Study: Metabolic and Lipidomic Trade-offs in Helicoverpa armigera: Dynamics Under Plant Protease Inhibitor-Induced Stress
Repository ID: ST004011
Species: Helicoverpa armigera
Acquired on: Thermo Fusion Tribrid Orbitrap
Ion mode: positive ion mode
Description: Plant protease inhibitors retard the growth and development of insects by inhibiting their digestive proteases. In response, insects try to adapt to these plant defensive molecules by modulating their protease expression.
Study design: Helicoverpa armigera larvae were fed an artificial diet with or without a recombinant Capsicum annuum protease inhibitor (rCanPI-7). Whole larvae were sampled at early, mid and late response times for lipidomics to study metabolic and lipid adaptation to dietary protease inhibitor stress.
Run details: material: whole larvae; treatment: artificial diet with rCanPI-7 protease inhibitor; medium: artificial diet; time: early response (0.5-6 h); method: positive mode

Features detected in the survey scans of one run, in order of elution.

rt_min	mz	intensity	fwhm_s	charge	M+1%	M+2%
5.77	303.230	4.0e4	15	-	-	-
5.80	832.565	3.1e5	46	1	46	-
5.80	559.333	2.2e5	18	1	43	-
5.80	538.382	1.1e5	17	1	35	-
5.80	311.183	9.5e4	51	-	-	-
5.80	638.458	7.1e4	18	-	-	-
5.80	688.401	5.5e4	13	-	-	-
5.80	289.214	4.6e4	16	-	-	-
5.80	808.566	4.5e4	20	1	73	-
5.80	611.484	4.3e4	35	-	-	-
5.83	640.474	6.2e5	37	1	41	7
5.83	539.358	2.8e5	16	1	11	-
5.83	559.407	2.3e5	17	1	31	-
5.83	723.548	2.3e5	20	1	47	-
5.83	593.474	1.5e5	29	1	39	-
5.83	716.547	1.3e5	93	-	-	-
5.83	554.329	1.1e5	16	-	-	-
5.83	770.492	6.9e4	22	1	58	-
5.83	667.474	6.6e4	11	2	70	-
5.83	685.461	6.2e4	53	-	-	-
5.83	794.528	5.9e4	24	1	54	-
5.83	609.469	5.7e4	46	1	50	-
5.83	347.313	5.4e4	62	-	-	-
5.83	416.311	5.3e4	15	-	-	-
5.83	571.432	5.2e4	35	-	-	-
5.83	643.414	5.0e4	15	-	-	-
5.86	421.251	3.0e5	26	1	26	-
5.86	745.530	1.5e5	20	1	43	-
5.86	441.249	1.0e5	24	-	-	-
5.86	607.453	8.7e4	42	-	-	-
5.86	835.524	7.4e4	29	-	-	-
5.86	645.462	7.0e4	15	-	-	-
5.86	333.165	6.6e4	29	-	-	-
5.86	788.502	6.3e4	20	-	-	-
5.86	306.850	4.8e4	90	-	-	-
5.86	679.522	4.6e4	24	-	-	-
5.86	719.515	4.4e4	20	-	-	-
5.86	375.284	4.1e4	13	-	-	-
5.89	629.435	5.1e5	33	1	42	-
5.89	308.293	4.8e5	15	1	21	-
5.89	645.430	2.3e5	24	1	39	-
5.89	423.376	2.0e5	11	-	-	-
5.89	633.467	1.9e5	33	1	46	-
5.89	301.250	1.6e5	15	1	22	-
5.89	523.395	1.4e5	9	-	-	-
5.89	672.522	1.4e5	111	1	38	-
5.89	379.333	1.3e5	17	1	34	-
5.89	311.271	1.2e5	17	-	-	-
5.89	806.550	1.1e5	42	1	59	-
5.89	423.338	9.5e4	15	-	-	-
5.89	259.240	9.2e4	13	-	-	-
5.89	455.166	9.0e4	17	-	-	-
5.89	259.204	9.0e4	17	-	-	-
5.89	231.209	8.5e4	24	-	-	-
5.89	542.318	8.0e4	22	-	-	-
5.89	611.424	8.0e4	31	-	-	-
5.89	523.154	6.6e4	20	-	-	-
5.89	591.140	6.2e4	24	-	-	-
5.89	623.449	5.9e4	15	2	62	-
5.89	743.515	5.8e4	9	-	-	-
5.89	509.236	5.0e4	24	-	-	-
5.89	489.354	4.6e4	42	-	-	-
5.89	627.419	4.1e4	29	-	-	-
5.92	483.380	1.0e6	15	1	37	7
5.92	273.219	1.0e6	13	1	18	-
5.92	325.287	4.5e5	15	1	27	-
5.92	1023.756	4.4e5	9	1	65	26
5.92	337.287	4.0e5	13	1	26	-
5.92	257.225	3.7e5	15	1	25	-
5.92	465.370	3.5e5	15	1	36	-
5.92	271.240	3.3e5	15	1	17	-
5.92	395.365	3.1e5	15	1	28	-
5.92	828.533	3.1e5	28	1	47	-
5.92	355.297	3.0e5	15	1	30	-
5.92	341.281	3.0e5	13	1	27	-
5.92	393.349	2.9e5	15	1	33	-
5.92	591.359	2.9e5	13	1	30	-
5.92	283.240	2.8e5	15	1	18	-
5.92	269.224	2.5e5	15	1	25	-
5.92	447.266	2.4e5	15	1	27	-
5.92	411.359	2.3e5	13	1	36	-
5.92	255.209	2.3e5	15	1	29	-
5.92	559.443	2.2e5	13	-	-	-
5.92	365.318	2.2e5	15	1	30	-
5.92	297.256	2.1e5	13	1	20	-
5.92	295.240	2.0e5	13	1	20	-
5.92	323.271	2.0e5	13	1	24	-
5.92	299.235	1.8e5	13	1	20	-
5.92	327.302	1.8e5	13	1	27	-
5.92	341.318	1.8e5	15	1	30	-
5.92	353.318	1.7e5	13	1	28	-
5.92	367.297	1.7e5	13	1	32	-
5.92	349.287	1.6e5	15	1	31	-
5.92	281.224	1.6e5	15	-	-	-
5.92	309.255	1.6e5	13	1	28	-
5.92	313.250	1.5e5	11	-	-	-
5.92	367.354	1.5e5	13	1	26	-
5.92	327.266	1.5e5	11	1	25	-
5.92	275.235	1.4e5	13	-	-	-
5.92	287.235	1.3e5	15	-	-	-
